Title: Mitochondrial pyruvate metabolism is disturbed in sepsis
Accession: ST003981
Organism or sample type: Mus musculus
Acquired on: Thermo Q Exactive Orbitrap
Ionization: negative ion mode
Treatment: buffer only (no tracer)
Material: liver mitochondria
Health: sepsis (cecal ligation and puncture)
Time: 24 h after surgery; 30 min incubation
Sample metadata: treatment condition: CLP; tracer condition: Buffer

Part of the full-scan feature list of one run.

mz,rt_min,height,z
388.108,1.61,3.5e6,-
119.034,1.61,2.8e6,-
170.809,1.61,1.4e6,-
82.697,1.61,1.1e6,-
342.119,1.61,1.1e6,-
464.141,1.61,1.1e6,-
399.113,1.61,1.0e6,1
413.128,1.61,8.3e5,-
76.250,1.61,7.2e5,-
114.041,1.61,6.0e5,-
445.119,1.61,4.9e5,-
100.285,1.61,4.6e5,-
119.034,1.62,2.9e6,-
71.013,1.62,2.0e6,-
431.139,1.62,1.4e6,1
402.143,1.62,1.3e6,-
443.139,1.62,1.2e6,-
113.930,1.62,1.1e6,-
441.124,1.62,7.8e5,-
128.587,1.62,6.1e5,-
521.172,1.62,5.8e5,-
117.123,1.62,4.8e5,-
92.326,1.62,4.8e5,-
339.091,1.63,7.7e5,-
400.918,1.63,6.3e5,-
384.113,1.64,1.2e6,-
688.239,1.64,6.1e5,-
401.106,1.65,1.1e6,-
75.916,1.66,1.1e7,-
101.024,1.66,2.9e6,-
341.090,1.66,1.0e6,-
85.029,1.66,8.0e5,-
401.115,1.67,5.5e6,1
221.066,1.67,4.4e6,1
87.045,1.67,2.1e6,-
203.056,1.67,8.5e5,-
103.040,1.67,8.0e5,-
85.279,1.67,6.5e5,-
401.118,1.68,5.2e6,1
75.009,1.68,1.1e6,-
